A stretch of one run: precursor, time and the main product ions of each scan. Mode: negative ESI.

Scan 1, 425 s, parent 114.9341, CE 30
114.9341 999
99.9258 51
97.9312 20
71.0138 9

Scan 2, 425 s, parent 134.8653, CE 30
134.8670 999
117.9181 117

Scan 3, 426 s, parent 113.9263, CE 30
113.9263 999
106.0762 5
105.9641 5
97.9314 40
68.9959 11
46.0015 21
44.9982 40

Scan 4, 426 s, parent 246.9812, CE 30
246.9812 999
233.3404 22
155.7156 22
130.9926 533
67.4459 22
63.4354 22

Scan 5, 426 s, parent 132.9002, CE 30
132.9005 173
115.9207 999
100.9336 245

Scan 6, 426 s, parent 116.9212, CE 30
99.9258 999

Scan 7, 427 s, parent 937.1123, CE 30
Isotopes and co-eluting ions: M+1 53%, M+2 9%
255.2330 40
171.0067 70
152.9959 46
144.9234 290
116.9287 75
100.9337 999

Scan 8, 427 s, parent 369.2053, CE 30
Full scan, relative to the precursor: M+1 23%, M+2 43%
350.2708 490
300.8122 701
226.9591 894
168.9897 999
61.0494 401

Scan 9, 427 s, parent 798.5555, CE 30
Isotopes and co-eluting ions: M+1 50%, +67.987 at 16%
116.9286 999

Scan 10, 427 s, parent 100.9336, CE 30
100.9336 999
99.9259 10

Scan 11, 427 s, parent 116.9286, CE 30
116.9287 999
99.9258 24

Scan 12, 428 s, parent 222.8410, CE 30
222.8410 999
199.8515 671
129.0193 67
99.9257 417

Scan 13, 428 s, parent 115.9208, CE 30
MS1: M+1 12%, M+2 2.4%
115.9207 999
99.9258 37

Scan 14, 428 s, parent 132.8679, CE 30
132.8680 220
115.9208 999
100.9337 239

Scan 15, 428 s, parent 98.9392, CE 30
99.0087 7
98.9392 999
98.9076 10
97.9314 14

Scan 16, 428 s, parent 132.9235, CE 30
132.9234 342
115.9207 999
100.9336 260

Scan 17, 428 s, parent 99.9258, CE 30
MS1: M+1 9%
99.9258 999
83.9310 24

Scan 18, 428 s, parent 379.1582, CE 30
379.1579 134
333.2286 999
275.1505 158
238.8343 59
116.9285 143

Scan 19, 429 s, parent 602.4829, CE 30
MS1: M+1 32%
602.4827 999
347.2286 9
255.2325 15
66.9436 48

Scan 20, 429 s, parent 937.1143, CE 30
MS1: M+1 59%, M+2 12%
868.5626 62
171.0067 84
152.9957 50
144.9235 277
116.9294 101
100.9336 999

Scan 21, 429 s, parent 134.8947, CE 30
134.8946 999
117.9182 7

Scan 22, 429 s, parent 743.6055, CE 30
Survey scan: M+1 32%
697.6585 450
696.6497 195
603.4739 62
440.4140 58
397.3775 61
376.3381 51
284.2683 542
283.2642 999
282.2520 291
281.2490 598
280.2378 159
279.2347 280
255.2336 198
152.9955 307
117.9288 106
116.9285 379
102.1382 52
78.9592 57

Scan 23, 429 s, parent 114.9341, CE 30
114.9341 999
99.9258 51
97.9313 24
71.0138 9

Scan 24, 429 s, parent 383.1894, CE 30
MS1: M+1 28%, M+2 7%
383.1895 999
365.1789 41
339.1997 208
321.1888 77
226.9461 43
116.9286 628
100.9336 139
99.9258 64
84.9387 158

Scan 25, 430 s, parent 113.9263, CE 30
113.9263 999
97.9311 54
68.9957 10
46.9304 6
46.0016 17
44.9982 46

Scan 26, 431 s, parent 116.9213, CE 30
99.9258 999

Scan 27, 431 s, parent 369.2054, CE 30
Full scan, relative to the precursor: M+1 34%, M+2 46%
333.3649 329
300.8122 365
179.1580 322
175.8658 346
168.9898 999
147.0217 366

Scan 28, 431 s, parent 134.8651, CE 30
134.8670 999
117.9183 108

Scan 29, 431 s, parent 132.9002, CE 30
132.9005 179
115.9208 999
100.9337 250

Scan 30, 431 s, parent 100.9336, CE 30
100.9336 999
99.9258 12

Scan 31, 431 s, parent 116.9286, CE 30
116.9286 999
99.9258 22

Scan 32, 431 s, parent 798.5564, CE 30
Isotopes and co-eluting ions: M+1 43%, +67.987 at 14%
116.9286 999

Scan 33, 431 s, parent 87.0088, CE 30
87.0089 999
50.5042 42

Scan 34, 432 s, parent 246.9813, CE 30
246.9813 999
226.9486 46
130.9927 600

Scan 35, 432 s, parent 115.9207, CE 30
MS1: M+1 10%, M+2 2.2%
115.9207 999
99.9257 35

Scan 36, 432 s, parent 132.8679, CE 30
132.8679 203
115.9207 999
100.9336 247

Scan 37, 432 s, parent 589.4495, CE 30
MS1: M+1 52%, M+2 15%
347.2253 93
333.2104 502
255.2330 999
241.2172 327
112.9858 54
78.9593 44

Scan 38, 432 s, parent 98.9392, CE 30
99.0087 8
98.9391 999
98.9078 9
97.9313 12

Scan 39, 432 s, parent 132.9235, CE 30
132.9233 315
115.9207 999
100.9336 256

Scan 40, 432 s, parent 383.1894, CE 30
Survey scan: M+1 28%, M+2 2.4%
383.1891 496
366.1805 58
340.2018 309
339.1991 106
322.1919 116
117.9286 412
116.9285 999
112.9857 216
101.9336 94
100.9336 263
99.9257 89
85.9386 92
84.9387 264

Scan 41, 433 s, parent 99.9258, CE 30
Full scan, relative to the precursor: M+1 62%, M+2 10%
99.9258 999
83.9309 27

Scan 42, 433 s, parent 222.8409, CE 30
222.8409 999
199.8510 676
145.4383 59
132.7850 49
105.2971 48
99.9258 441
81.7351 57
51.2993 56

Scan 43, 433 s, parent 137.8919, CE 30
137.8918 999
93.0345 14

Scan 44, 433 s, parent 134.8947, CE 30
134.8947 999
117.9179 5

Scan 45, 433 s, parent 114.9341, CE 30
114.9340 999
99.9258 44
97.9313 22
71.0139 7

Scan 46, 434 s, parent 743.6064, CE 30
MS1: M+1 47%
697.6540 401
696.6447 196
603.4677 71
567.4897 62
398.3749 110
397.3711 85
284.2672 563
283.2644 999
282.2529 290
281.2482 585
280.2372 168
279.2324 246
255.2334 176
226.9588 103
152.9958 387
117.9287 79
116.9287 336
78.9589 69

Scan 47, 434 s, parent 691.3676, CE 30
691.3674 999
661.3539 102
655.6042 39
654.6041 70
434.2676 40
355.1566 72
256.2365 131
255.2330 816
241.2171 205
152.9958 117
100.9336 63

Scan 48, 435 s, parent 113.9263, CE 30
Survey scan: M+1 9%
113.9262 999
97.9313 42
68.9957 9
46.0015 33
44.9982 45

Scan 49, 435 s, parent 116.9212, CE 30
99.9257 999

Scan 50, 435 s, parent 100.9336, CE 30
100.9336 999
99.9259 12

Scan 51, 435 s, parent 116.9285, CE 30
116.9286 999
99.9257 22

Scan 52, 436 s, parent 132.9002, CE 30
132.9005 205
115.9207 999
100.9336 258

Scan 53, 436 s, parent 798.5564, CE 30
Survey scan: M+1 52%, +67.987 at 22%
116.9285 999

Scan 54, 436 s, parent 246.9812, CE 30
246.9811 999
130.9926 560

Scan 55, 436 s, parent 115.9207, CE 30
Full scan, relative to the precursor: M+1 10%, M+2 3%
115.9207 999
99.9258 39

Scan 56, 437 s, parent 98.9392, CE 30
98.9391 999
55.0189 6

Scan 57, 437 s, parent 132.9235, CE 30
132.9234 333
115.9207 999
100.9336 256

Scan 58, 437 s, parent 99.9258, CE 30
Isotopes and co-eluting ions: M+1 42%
99.9258 999
83.9309 25

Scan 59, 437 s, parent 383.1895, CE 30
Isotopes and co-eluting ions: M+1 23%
383.1890 999
365.1774 33
339.1989 209
321.1885 50
314.7617 27
294.2654 22
116.9284 547
101.9865 24
100.9336 144
99.9257 56
84.9388 144

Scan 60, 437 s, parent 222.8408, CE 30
222.8410 999
199.8514 693
178.8591 77
175.0117 51
163.9669 49
129.0189 68
99.9257 449
99.0093 50
63.0151 51

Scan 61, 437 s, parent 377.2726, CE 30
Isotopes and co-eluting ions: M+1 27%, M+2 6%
308.7507 999
179.8592 233
172.8713 265
156.8505 252
75.9842 249

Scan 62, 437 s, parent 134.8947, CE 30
134.8946 999
117.9181 7

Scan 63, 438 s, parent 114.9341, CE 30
114.9340 999
99.9258 37
97.9312 20
71.0138 8

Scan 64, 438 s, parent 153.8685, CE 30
153.8687 999
145.1873 10

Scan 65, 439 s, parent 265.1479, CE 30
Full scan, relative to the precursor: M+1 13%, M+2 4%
265.1478 999
96.9601 156

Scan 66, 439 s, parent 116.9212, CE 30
99.9257 999

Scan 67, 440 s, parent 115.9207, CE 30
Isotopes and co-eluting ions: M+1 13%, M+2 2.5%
115.9207 999
99.9258 36

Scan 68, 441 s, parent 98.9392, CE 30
98.9391 999
55.0189 6

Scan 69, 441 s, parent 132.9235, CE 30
132.9234 325
115.9207 999
100.9336 250

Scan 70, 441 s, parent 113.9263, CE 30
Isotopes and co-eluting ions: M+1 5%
113.9263 999
97.9314 42
75.9946 6
71.0139 6
69.9990 15
68.9958 27
65.0704 6
50.0156 5
44.9983 10

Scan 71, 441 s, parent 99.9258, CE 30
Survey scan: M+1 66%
99.9258 999
83.9309 24

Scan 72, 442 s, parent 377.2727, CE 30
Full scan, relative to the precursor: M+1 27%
332.7265 351
308.7513 619
241.7915 999
212.1808 375
65.8854 368

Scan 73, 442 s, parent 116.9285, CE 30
116.9285 999
99.9257 21

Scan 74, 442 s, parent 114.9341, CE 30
114.9341 999
99.9258 26
97.9314 22

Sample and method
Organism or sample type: Lacticaseibacillus casei
MS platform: Thermo Orbitrap Exploris 120
Medium: MRS
Dose: 1.5 mM
Time: 2 hours
Material: bacterial cells
Genotype: wild type
Method: negative ion mode, reversed phase
Treatment: hydrogen peroxide oxidative stress
Study: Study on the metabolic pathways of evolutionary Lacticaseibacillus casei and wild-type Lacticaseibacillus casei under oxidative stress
